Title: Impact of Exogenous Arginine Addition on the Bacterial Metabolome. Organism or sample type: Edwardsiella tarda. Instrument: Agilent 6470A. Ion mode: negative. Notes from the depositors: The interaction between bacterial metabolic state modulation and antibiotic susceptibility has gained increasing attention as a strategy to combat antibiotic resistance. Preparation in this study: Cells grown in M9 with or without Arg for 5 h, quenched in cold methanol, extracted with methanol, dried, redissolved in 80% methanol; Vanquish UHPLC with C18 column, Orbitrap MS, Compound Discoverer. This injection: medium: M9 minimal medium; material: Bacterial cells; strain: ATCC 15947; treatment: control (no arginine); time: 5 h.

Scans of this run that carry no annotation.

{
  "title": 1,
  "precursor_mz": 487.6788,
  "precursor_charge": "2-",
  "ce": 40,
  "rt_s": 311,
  "msms": {"70.551": 18, "78.958": 80, "79.392": 16, "92.673": 15, "105.657": 18, "114.018": 21, "116.379": 16, "127.050": 33, "128.034": 29, "131.046": 34, "134.045": 17, "139.683": 15, "166.061": 32, "184.072": 34, "221.027": 77, "249.032": 16, "255.110": 40, "387.116": 24, "402.995": 19, "469.675": 20, "478.675": 100, "487.679": 65, "826.185": 19}
}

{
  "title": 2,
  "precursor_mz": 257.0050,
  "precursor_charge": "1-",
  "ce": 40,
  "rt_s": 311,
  "msms": {"78.999": 20, "92.994": 19, "111.005": 19, "116.928": 21, "125.002": 15, "128.996": 26, "132.989": 29, "138.964": 45, "152.996": 56, "166.958": 25, "173.003": 36, "179.805": 14, "181.897": 23, "182.955": 33, "183.912": 19, "193.009": 38, "210.948": 89, "213.015": 17, "221.199": 67, "228.959": 31, "257.007": 100}
}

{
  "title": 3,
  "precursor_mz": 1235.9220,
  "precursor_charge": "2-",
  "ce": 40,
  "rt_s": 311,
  "msms": {"189.432": 1, "198.041": 1, "214.071": 6, "216.050": 2, "219.232": 4, "219.259": 7, "221.006": 4, "238.883": 1, "280.043": 15, "308.845": 2, "308.969": 1, "449.173": 2, "485.139": 1, "543.085": 4, "561.095": 2, "670.213": 2, "688.222": 4, "887.267": 3, "1061.856": 2, "1091.361": 3, "1091.855": 2, "1141.880": 4, "1142.371": 3, "1226.411": 2, "1235.924": 100, "1412.481": 2, "2303.025": 2}
}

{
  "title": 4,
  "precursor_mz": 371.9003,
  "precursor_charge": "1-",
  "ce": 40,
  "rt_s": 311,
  "msms": {"78.958": 47, "137.071": 17, "143.070": 100, "219.245": 28, "224.753": 27, "224.775": 29, "235.926": 53, "241.734": 18}
}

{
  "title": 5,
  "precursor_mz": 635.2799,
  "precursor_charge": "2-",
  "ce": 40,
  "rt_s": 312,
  "msms": {"95.024": 2, "96.008": 6, "98.024": 3, "99.019": 3, "113.034": 2, "125.034": 2, "127.050": 9, "128.034": 5, "130.061": 2, "140.082": 2, "145.061": 13, "152.070": 2, "155.081": 2, "156.076": 1, "165.102": 2, "184.072": 4, "187.120": 2, "191.081": 2, "201.098": 3, "242.094": 3, "260.103": 4, "357.200": 2, "363.130": 2, "381.142": 9, "411.152": 8, "429.161": 2, "596.287": 2, "605.268": 2, "611.265": 3, "620.275": 9, "620.775": 4, "626.275": 11, "626.776": 5, "635.279": 100, "781.377": 2, "841.398": 3}
}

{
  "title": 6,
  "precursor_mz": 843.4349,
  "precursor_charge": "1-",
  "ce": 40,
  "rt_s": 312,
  "msms": {"78.958": 39, "88.039": 36, "96.957": 21, "138.055": 19, "210.887": 20, "344.952": 20, "825.429": 78, "843.438": 100}
}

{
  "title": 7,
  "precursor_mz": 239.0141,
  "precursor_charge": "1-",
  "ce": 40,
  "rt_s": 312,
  "msms": {"70.098": 6, "102.956": 60, "103.919": 8, "111.005": 10, "114.999": 16, "135.005": 18, "154.992": 11, "155.012": 31, "166.910": 13, "175.019": 12, "181.896": 59, "183.912": 100, "212.265": 8, "239.015": 28}
}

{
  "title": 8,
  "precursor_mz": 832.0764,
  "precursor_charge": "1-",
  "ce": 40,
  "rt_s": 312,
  "msms": {"78.958": 47, "128.034": 15, "164.093": 14, "224.750": 20, "224.772": 20, "280.861": 26, "318.146": 15, "386.339": 13, "476.333": 16, "511.930": 18, "832.077": 100}
}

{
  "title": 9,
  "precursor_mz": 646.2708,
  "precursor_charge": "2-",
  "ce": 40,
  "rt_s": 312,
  "msms": {"96.008": 14, "113.034": 8, "127.050": 22, "128.034": 33, "130.060": 6, "134.667": 7, "140.082": 7, "145.060": 19, "184.071": 12, "187.118": 12, "191.082": 7, "221.741": 22, "242.092": 6, "260.103": 10, "359.133": 8, "381.141": 21, "403.123": 15, "411.152": 13, "433.132": 12, "451.143": 10, "575.523": 6, "595.857": 7, "607.254": 11, "616.258": 50, "616.763": 25, "622.258": 47, "622.767": 13, "628.264": 10, "631.264": 94, "631.765": 44, "632.268": 7, "637.265": 42, "637.769": 27, "638.270": 9, "646.269": 100, "747.147": 7}
}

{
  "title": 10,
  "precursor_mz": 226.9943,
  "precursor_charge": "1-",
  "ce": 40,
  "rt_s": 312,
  "msms": {"55.035": 6, "59.071": 5, "66.897": 6, "86.993": 10, "92.994": 55, "94.993": 6, "102.987": 7, "114.987": 13, "125.898": 6, "130.983": 47, "135.005": 8, "137.001": 19, "142.991": 62, "158.977": 65, "159.006": 8, "162.998": 100, "180.991": 31, "199.002": 12, "206.989": 7, "221.136": 7, "221.158": 30, "226.996": 51}
}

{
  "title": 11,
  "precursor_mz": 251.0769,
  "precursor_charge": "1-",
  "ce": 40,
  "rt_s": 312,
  "msms": {"50.003": 27, "65.960": 23, "88.039": 80, "92.995": 24, "112.983": 27, "126.999": 34, "147.005": 100, "167.013": 39, "168.055": 27, "178.993": 27, "182.987": 44, "210.981": 37}
}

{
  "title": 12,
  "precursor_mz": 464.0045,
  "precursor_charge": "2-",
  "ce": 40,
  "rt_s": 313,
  "msms": {"78.958": 16, "196.038": 6, "267.233": 100}
}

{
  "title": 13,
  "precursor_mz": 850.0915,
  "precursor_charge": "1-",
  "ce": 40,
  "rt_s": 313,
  "msms": {"78.957": 40, "134.046": 24, "165.102": 25, "198.078": 21, "224.764": 52, "287.270": 24, "610.175": 26, "832.085": 100}
}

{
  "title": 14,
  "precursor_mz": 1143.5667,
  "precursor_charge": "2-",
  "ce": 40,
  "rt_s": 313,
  "msms": {"158.128": 4, "166.060": 5, "180.076": 3, "184.072": 6, "184.107": 3, "201.135": 4, "202.118": 3, "220.814": 14, "224.067": 6, "265.169": 5, "271.215": 5, "283.176": 5, "370.280": 4, "524.192": 4, "538.373": 5, "582.362": 7, "681.266": 13, "777.883": 3, "907.421": 3, "1085.545": 4, "1090.004": 4, "1099.025": 10, "1099.534": 8, "1100.579": 5, "1112.044": 11, "1112.554": 17, "1113.038": 6, "1121.051": 53, "1121.547": 52, "1122.044": 26, "1122.529": 5, "1126.557": 8, "1134.057": 13, "1134.549": 20, "1135.042": 6, "1143.554": 100}
}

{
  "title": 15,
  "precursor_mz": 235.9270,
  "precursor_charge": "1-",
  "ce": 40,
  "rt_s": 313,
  "msms": {"87.924": 20, "103.919": 32, "104.995": 56, "113.023": 16, "132.990": 100, "147.939": 20, "150.999": 16, "152.996": 99, "173.002": 67, "188.996": 14, "204.053": 14, "216.990": 24, "219.066": 96}
}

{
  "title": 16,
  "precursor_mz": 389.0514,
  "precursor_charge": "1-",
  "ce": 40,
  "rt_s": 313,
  "msms": {"78.958": 15, "79.956": 74, "110.119": 11, "116.927": 15, "130.963": 12, "146.082": 24, "163.023": 11, "185.810": 11, "206.164": 13, "277.121": 26, "313.351": 12, "389.052": 100}
}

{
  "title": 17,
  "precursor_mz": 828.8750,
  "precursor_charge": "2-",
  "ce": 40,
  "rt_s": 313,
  "msms": {"119.048": 5, "127.050": 6, "128.034": 4, "134.046": 3, "137.035": 3, "144.112": 9, "146.060": 5, "153.065": 3, "154.061": 23, "158.059": 2, "158.924": 3, "162.055": 2, "166.061": 2, "167.046": 4, "167.092": 3, "170.092": 2, "184.072": 4, "186.054": 2, "203.081": 4, "210.088": 5, "220.533": 11, "241.093": 2, "291.181": 3, "378.140": 4, "511.995": 3, "512.997": 3, "541.091": 2, "784.845": 4, "785.356": 5, "785.862": 2, "806.859": 33, "807.356": 24, "807.862": 8, "828.873": 100, "830.427": 6, "1104.181": 2}
}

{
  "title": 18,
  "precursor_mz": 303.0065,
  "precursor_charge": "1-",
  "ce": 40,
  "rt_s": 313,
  "msms": {"90.859": 13, "92.041": 12, "138.906": 12, "154.992": 21, "172.009": 12, "174.999": 29, "175.017": 59, "198.982": 14, "226.947": 14, "303.006": 100}
}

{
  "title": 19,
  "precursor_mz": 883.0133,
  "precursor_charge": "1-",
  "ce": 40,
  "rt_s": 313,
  "msms": {"78.958": 93, "134.046": 51, "230.855": 100, "247.856": 44, "270.004": 35, "284.900": 37, "304.744": 31, "391.990": 40, "841.004": 81, "858.324": 45}
}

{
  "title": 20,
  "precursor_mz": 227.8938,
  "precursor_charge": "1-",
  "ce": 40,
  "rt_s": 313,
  "msms": {"89.023": 100, "102.119": 6, "124.890": 18, "125.897": 16, "131.983": 7, "138.906": 10, "143.908": 8, "157.011": 14, "159.979": 10, "161.045": 28, "224.762": 12}
}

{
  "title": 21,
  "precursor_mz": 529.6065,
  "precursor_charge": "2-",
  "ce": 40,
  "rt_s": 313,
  "msms": {"78.958": 88, "96.969": 27, "100.003": 100, "111.019": 80, "121.674": 9, "134.046": 66, "144.029": 86, "148.061": 45, "185.363": 9, "211.001": 34, "221.253": 9, "242.782": 8, "245.039": 9, "249.922": 8, "303.447": 13, "313.674": 9, "328.046": 12, "346.055": 22, "463.070": 12, "529.607": 14, "694.169": 11, "738.304": 9, "915.184": 55, "918.345": 10}
}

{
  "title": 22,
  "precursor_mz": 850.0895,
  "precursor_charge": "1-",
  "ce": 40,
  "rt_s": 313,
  "msms": {"78.958": 53, "99.989": 19, "210.938": 21, "278.080": 25, "306.084": 21, "329.975": 26, "376.457": 22, "832.075": 100}
}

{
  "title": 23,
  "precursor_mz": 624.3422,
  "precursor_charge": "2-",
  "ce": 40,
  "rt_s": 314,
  "msms": {"88.039": 20, "96.007": 7, "111.019": 4, "113.071": 6, "127.050": 6, "128.034": 7, "129.102": 12, "134.046": 7, "146.045": 4, "175.072": 6, "176.418": 4, "208.109": 6, "208.143": 7, "221.577": 12, "226.119": 5, "232.787": 4, "243.181": 4, "336.204": 5, "354.214": 6, "407.603": 4, "454.274": 7, "510.284": 15, "514.203": 4, "624.340": 100, "681.710": 5, "692.604": 4, "786.448": 5, "1003.876": 4}
}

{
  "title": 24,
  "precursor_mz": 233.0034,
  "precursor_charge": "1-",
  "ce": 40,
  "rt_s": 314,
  "msms": {"92.994": 11, "101.923": 13, "117.013": 8, "129.014": 14, "129.975": 8, "136.931": 27, "144.989": 10, "152.997": 8, "162.040": 11, "163.175": 8, "164.927": 49, "164.996": 20, "172.985": 10, "190.072": 25, "192.991": 16, "212.998": 40, "233.005": 100}
}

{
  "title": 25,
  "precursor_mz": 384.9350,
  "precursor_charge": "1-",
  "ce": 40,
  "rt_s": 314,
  "msms": {"67.708": 7, "80.468": 8, "106.532": 7, "112.984": 61, "145.425": 7, "216.466": 8, "217.656": 10, "217.677": 100, "238.605": 8, "303.457": 13, "370.875": 9}
}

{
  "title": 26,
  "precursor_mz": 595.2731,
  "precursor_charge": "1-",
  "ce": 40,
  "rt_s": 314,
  "msms": {"71.974": 23, "78.958": 100, "96.008": 37, "98.024": 33, "134.045": 30, "220.101": 99, "220.127": 52, "225.136": 46, "243.148": 25, "491.440": 25, "551.249": 46, "571.532": 26, "595.273": 82}
}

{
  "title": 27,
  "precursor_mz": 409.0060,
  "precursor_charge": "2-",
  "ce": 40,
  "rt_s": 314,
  "msms": {"78.958": 100, "81.248": 7, "90.204": 6, "113.613": 8, "117.472": 6, "162.610": 6, "165.711": 6, "169.916": 6, "219.976": 6, "220.657": 35, "321.525": 7, "355.865": 7, "453.398": 7, "495.924": 7}
}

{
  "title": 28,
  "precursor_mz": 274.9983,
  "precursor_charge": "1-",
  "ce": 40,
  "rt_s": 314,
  "msms": {"52.967": 30, "94.994": 53, "147.006": 47, "163.000": 58, "181.897": 82, "184.875": 37, "190.997": 48, "206.897": 47, "222.934": 100, "229.873": 49, "231.008": 61, "274.996": 62}
}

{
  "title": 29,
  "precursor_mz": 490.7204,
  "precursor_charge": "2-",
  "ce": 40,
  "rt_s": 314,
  "msms": {"78.958": 57, "88.039": 35, "89.477": 19, "143.380": 16, "151.051": 18, "189.078": 57, "200.140": 36, "220.132": 100, "337.201": 65, "369.179": 25, "434.215": 21, "438.339": 18, "480.675": 18, "481.718": 62, "490.727": 38, "511.202": 22}
}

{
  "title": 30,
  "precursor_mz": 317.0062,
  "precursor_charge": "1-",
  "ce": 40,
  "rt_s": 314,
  "msms": {"112.984": 100, "144.990": 4, "169.007": 4, "180.972": 10, "192.991": 5, "212.995": 4, "317.007": 7}
}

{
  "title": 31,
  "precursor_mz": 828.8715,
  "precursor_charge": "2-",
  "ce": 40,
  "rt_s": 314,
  "msms": {"117.539": 3, "119.049": 5, "127.050": 6, "128.034": 3, "130.383": 3, "134.046": 9, "144.113": 4, "146.060": 3, "153.066": 5, "154.061": 16, "167.046": 4, "221.639": 15, "279.251": 3, "291.183": 5, "511.999": 9, "806.859": 34, "807.352": 16, "828.872": 100, "1105.711": 4}
}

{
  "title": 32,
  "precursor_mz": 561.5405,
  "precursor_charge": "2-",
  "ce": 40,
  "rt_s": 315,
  "msms": {"78.958": 100, "82.286": 6, "143.046": 8, "220.934": 22, "230.854": 8, "260.074": 7, "338.080": 6, "370.371": 7, "561.544": 9, "599.716": 7, "634.761": 6, "886.653": 7}
}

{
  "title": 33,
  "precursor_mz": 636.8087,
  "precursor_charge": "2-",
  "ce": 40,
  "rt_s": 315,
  "msms": {"88.039": 13, "96.008": 19, "98.023": 11, "99.019": 6, "113.034": 6, "127.050": 11, "130.060": 4, "145.060": 8, "151.086": 8, "168.028": 4, "169.097": 4, "185.055": 4, "195.077": 17, "208.144": 5, "221.382": 11, "222.124": 6, "223.107": 5, "225.171": 12, "240.134": 7, "243.182": 7, "282.193": 29, "300.203": 20, "344.233": 4, "354.176": 11, "381.142": 6, "411.147": 4, "455.185": 5, "592.285": 6, "605.289": 6, "614.798": 5, "621.279": 4, "627.283": 11, "627.805": 44, "628.301": 17, "636.805": 100, "911.386": 4}
}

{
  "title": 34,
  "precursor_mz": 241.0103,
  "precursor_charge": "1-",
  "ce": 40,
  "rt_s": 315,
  "msms": {"68.994": 54, "78.958": 13, "92.994": 18, "93.015": 11, "102.999": 12, "104.952": 41, "130.991": 46, "137.001": 12, "150.914": 23, "154.991": 33, "157.009": 37, "158.986": 22, "177.015": 19, "182.897": 31, "183.912": 12, "184.911": 39, "191.227": 11, "192.991": 19, "196.983": 100, "218.868": 95, "220.984": 33}
}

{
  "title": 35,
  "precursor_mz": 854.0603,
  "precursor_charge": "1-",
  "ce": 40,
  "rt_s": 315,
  "msms": {"78.958": 100, "83.115": 33, "178.120": 28, "314.922": 36, "463.737": 32, "812.056": 79, "854.072": 59}
}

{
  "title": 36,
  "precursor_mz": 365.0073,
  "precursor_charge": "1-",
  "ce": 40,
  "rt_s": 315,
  "msms": {"87.924": 65, "89.023": 100, "103.919": 31, "146.081": 41, "157.011": 39, "160.109": 33, "174.956": 46, "224.761": 56, "229.032": 62}
}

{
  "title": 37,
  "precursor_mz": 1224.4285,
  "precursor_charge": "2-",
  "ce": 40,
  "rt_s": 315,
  "msms": {"177.016": 2, "186.077": 2, "196.023": 1, "214.071": 14, "216.051": 1, "220.883": 2, "220.909": 5, "221.006": 4, "280.043": 8, "298.181": 1, "306.098": 1, "449.178": 2, "688.223": 7, "887.278": 2, "1080.354": 2, "1130.903": 3, "1131.386": 3, "1215.449": 2, "1215.938": 2, "1224.431": 100, "1225.948": 6, "1236.390": 2, "1303.751": 2, "1532.417": 1, "1922.897": 2, "2302.203": 2}
}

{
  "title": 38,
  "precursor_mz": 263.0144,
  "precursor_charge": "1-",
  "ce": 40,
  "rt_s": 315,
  "msms": {"59.013": 15, "92.928": 38, "130.992": 33, "138.999": 16, "148.917": 30, "159.006": 13, "159.026": 16, "191.160": 13, "194.988": 28, "263.018": 100}
}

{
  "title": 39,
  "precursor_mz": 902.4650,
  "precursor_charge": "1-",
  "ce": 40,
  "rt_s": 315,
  "msms": {"74.024": 10, "82.028": 12, "113.070": 9, "127.050": 38, "128.034": 76, "141.066": 50, "185.056": 41, "198.124": 8, "206.093": 11, "206.830": 8, "224.104": 11, "243.183": 11, "256.110": 11, "449.041": 8, "682.038": 9, "694.747": 11, "698.178": 9, "884.461": 12, "902.465": 100}
}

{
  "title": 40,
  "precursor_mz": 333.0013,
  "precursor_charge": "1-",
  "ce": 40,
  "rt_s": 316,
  "msms": {"76.073": 79, "77.996": 67, "108.030": 81, "112.984": 100}
}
